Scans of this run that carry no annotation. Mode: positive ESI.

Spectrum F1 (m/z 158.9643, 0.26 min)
Vs [above 60% of base peak]	90.9767
S [25-60%]	113.9637,125.0025,131.9743
M [5-25%]	55.9349,72.9374,84.9598,90.9478,97.0076,106.9920,125.9613,128.9508,135.9454,146.9614,153.9562
W [below 5%]	56.9427,88.9686,100.0758,107.9503,108.9584,111.9686,117.9596,134.9725,140.1074,141.9586

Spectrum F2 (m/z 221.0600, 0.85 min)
Vs [above 60% of base peak]	221.0590
S [25-60%]	186.0901
M [5-25%]	90.9767,185.0823
W [below 5%]	107.0605,108.0681,187.0932

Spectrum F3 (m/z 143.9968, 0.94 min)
Vs [above 60% of base peak]	84.9598
M [5-25%]	102.9703,120.9808,122.0193
W [below 5%]	56.9653,99.0441,120.0236

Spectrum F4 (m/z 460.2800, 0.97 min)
Vs [above 60% of base peak]	89.0598,133.0859
S [25-60%]	73.0287
M [5-25%]	177.1133

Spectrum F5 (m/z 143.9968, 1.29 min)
Vs [above 60% of base peak]	84.9598
M [5-25%]	102.9703,120.9808,122.0192
W [below 5%]	56.9652,99.0441,120.0237

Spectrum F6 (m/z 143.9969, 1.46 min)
Vs [above 60% of base peak]	84.9598
M [5-25%]	102.9703,120.9809,122.0193
W [below 5%]	56.9653,79.0181,88.0233,99.0441,120.0236,121.9662

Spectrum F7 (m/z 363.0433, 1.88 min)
Vs [above 60% of base peak]	353.0594
S [25-60%]	208.0392,335.0490,363.0439
M [5-25%]	180.0443,226.0498,317.0383,354.0608
W [below 5%]	57.0703,84.9599,198.0549,318.0974

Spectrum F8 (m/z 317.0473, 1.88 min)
Vs [above 60% of base peak]	156.0114
S [25-60%]	271.0314
M [5-25%]	108.0446,116.0278,157.0153,272.0341
W [below 5%]	92.0494,190.1644,276.8322

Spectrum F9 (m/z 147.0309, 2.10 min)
Vs [above 60% of base peak]	123.9646,124.0150
S [25-60%]	88.9528
M [5-25%]	83.0132,84.9599,86.9559,97.0080,122.0194,142.0260
W [below 5%]	61.0401,64.9276,64.9553,86.9640,96.0027,102.9703,103.0389,104.0455,106.9634,118.9680,123.0228

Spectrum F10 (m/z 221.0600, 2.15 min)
Vs [above 60% of base peak]	221.0591
S [25-60%]	186.0901
M [5-25%]	185.0823
W [below 5%]	107.0604,108.0682,169.0634,187.0936

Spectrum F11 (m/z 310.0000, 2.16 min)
Vs [above 60% of base peak]	310.0024
M [5-25%]	73.0288,151.1776,183.1972,238.0873,282.0755

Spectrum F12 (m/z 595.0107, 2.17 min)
Vs [above 60% of base peak]	308.9984
M [5-25%]	256.7686,257.9472,278.7072,307.0031,308.0041,310.0015,377.1546,415.1523
W [below 5%]	74.8819,82.9823

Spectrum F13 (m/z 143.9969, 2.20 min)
Vs [above 60% of base peak]	79.0181,84.9599
S [25-60%]	88.0233,122.0194
M [5-25%]	56.9653,70.0129,102.9704,120.9809,121.9663
W [below 5%]	81.0146,85.0398,97.0079,97.0286,99.0442,120.0238

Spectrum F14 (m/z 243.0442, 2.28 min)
Vs [above 60% of base peak]	197.0121
S [25-60%]	215.0231
M [5-25%]	179.0014
W [below 5%]	56.9652,82.0609,88.8812,220.0283,220.9056

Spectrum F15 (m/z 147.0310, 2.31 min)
Vs [above 60% of base peak]	123.9645,124.0151
M [5-25%]	64.9277,84.9599,88.9527,97.0077,105.9539,122.0197,142.0258
W [below 5%]	84.8920,86.9556,92.0176,104.0455,106.9632,123.0229,147.0314

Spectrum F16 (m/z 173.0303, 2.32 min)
Vs [above 60% of base peak]	150.0144
S [25-60%]	122.0194,149.9407
M [5-25%]	90.9032,99.0035,125.9611,130.9667,131.9296,132.0037,148.9771
W [below 5%]	107.9505

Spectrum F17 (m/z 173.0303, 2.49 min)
Vs [above 60% of base peak]	150.0143
S [25-60%]	122.0193,149.9406
M [5-25%]	90.9033,99.0033,130.9663,131.9300,132.0038,148.9772
W [below 5%]	89.9399,107.9505,125.9613

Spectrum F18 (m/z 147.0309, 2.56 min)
Vs [above 60% of base peak]	123.9645,124.0151
M [5-25%]	64.9276,83.0129,84.9598,88.9527,97.0076,105.9536,122.0194,142.0258
W [below 5%]	61.0402,86.9557,92.0182,102.9889,104.0456,106.9632,119.0858,120.9813,123.0225,147.0313

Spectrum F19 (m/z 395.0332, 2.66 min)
Vs [above 60% of base peak]	367.0384,385.0498
M [5-25%]	80.9480,242.1418
W [below 5%]	176.9506

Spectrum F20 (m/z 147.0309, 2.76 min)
Vs [above 60% of base peak]	123.9645,124.0150
M [5-25%]	64.9277,83.0129,84.9599,88.9525,105.9538,122.0193,142.0257
W [below 5%]	56.9654,61.0400,64.9552,87.0441,92.0180,97.0076,102.9703,102.9899,104.0453,123.0229,147.0310

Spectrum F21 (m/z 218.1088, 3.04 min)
Vs [above 60% of base peak]	218.1090
S [25-60%]	87.0443
M [5-25%]	80.9485,172.9526,176.9730,177.0192,194.9846,203.0857
W [below 5%]	82.9455,90.9771,134.0131,135.9270,153.9378,153.9765,154.9424,159.0091,171.9865

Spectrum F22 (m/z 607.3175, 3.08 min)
Vs [above 60% of base peak]	278.1902
M [5-25%]	233.1330,279.1938
W [below 5%]	91.0547,93.9745,247.8894,278.2201

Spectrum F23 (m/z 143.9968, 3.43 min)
Vs [above 60% of base peak]	79.0181
S [25-60%]	88.0233
M [5-25%]	56.9653,70.0129,84.9598,121.9662,122.0193
W [below 5%]	81.0145,85.0398,102.9703

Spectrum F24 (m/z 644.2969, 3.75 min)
Vs [above 60% of base peak]	268.0967
M [5-25%]	269.0999,286.1071,314.1382
W [below 5%]	315.1415

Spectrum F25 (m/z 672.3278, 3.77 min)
Vs [above 60% of base peak]	268.0968
S [25-60%]	286.1072,314.1382
M [5-25%]	269.1000
W [below 5%]	287.1103,315.1412

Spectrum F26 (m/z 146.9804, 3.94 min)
Vs [above 60% of base peak]	123.9645
S [25-60%]	124.0151
M [5-25%]	64.9277,83.0132,104.0455,105.9539
W [below 5%]	84.9600,92.0183,142.0258,146.9810

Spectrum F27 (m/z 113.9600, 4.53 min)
Vs [above 60% of base peak]	71.0294
M [5-25%]	80.0345,90.0008
W [below 5%]	62.0242,72.9373,91.0007,99.0061,100.0059,100.0243

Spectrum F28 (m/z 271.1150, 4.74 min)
Vs [above 60% of base peak]	271.1147
S [25-60%]	80.9481,82.9450
M [5-25%]	148.0872,153.8350,165.9308,230.1395

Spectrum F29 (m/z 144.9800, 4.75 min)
Vs [above 60% of base peak]	121.9662
M [5-25%]	62.9295,85.0397,103.9555,144.9822
W [below 5%]	59.0608,81.0145,90.0196,99.0440

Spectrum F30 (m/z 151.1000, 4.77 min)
Vs [above 60% of base peak]	88.0043,97.0096
S [25-60%]	87.0041
M [5-25%]	78.9990,89.0597,100.0243,111.0202,113.9636,115.9641,128.0191,131.9742,133.9746,138.9800
W [below 5%]	67.9353,77.9988,96.0094,99.0133,105.0033,106.0148,109.0761,110.0715,116.9720,118.0347,124.0869,133.0762,134.0714,151.0979

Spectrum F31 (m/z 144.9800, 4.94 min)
Vs [above 60% of base peak]	121.9661
M [5-25%]	62.9294,85.0397,103.9555,144.9822
W [below 5%]	59.0608,81.0145

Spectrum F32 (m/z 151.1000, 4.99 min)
Vs [above 60% of base peak]	88.0043,97.0095
M [5-25%]	78.9989,87.0041,89.0597,111.0202,113.9638,115.9640,128.0193,133.9747,138.9800
W [below 5%]	96.0093,100.0244,106.0147,109.0761,110.0712,116.9719,131.9742,133.0760,134.0712,151.0979

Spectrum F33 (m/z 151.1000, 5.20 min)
Vs [above 60% of base peak]	88.0043
S [25-60%]	97.0096
M [5-25%]	78.9990,87.0041,89.0598,111.0202,115.9641,128.0193,133.9747,138.9800
W [below 5%]	98.0135,100.0244,105.0032,106.0146,109.0762,110.0715,110.0837,113.9637,116.9719,124.0872,131.9745,133.0757,134.0713,151.0978

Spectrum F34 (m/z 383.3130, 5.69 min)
Vs [above 60% of base peak]	383.3145
S [25-60%]	80.9480
M [5-25%]	336.8960
W [below 5%]	50.9113,69.0781,69.0820,82.9452,87.0439,177.1111,184.8890,308.9010,338.3418,342.3300,347.2880

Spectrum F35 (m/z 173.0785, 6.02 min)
Vs [above 60% of base peak]	130.0612,173.0786
M [5-25%]	131.0652,131.0814,149.9402
W [below 5%]	60.0448,113.0343,114.0912

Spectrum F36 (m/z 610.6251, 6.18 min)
Vs [above 60% of base peak]	282.2789,310.3082
S [25-60%]	281.2952,309.3255
M [5-25%]	283.2813,299.3051,311.3158,327.3377,565.5652,566.5667
W [below 5%]	100.8796,309.2959,432.0856,511.9699

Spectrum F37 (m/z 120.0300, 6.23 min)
Vs [above 60% of base peak]	108.9558

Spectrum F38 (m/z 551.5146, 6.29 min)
Vs [above 60% of base peak]	282.2787,296.2569
S [25-60%]	281.2939,295.2741
M [5-25%]	83.0842,141.0106,283.2816,297.2624,299.3040,313.2857,492.1858,551.5162

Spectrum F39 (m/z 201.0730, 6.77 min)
Vs [above 60% of base peak]	201.0733
M [5-25%]	114.9565,160.0877
W [below 5%]	60.0247,138.0552,184.9740

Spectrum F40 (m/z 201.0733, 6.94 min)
Vs [above 60% of base peak]	201.0736
M [5-25%]	90.9767
W [below 5%]	100.0755,183.7965

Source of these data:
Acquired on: Q Exactive
Preparation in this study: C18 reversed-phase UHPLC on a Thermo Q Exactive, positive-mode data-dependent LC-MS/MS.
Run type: standard
Material: standard mix
Method: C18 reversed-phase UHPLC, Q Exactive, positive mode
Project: EMP 500 Metabolomics
Tags: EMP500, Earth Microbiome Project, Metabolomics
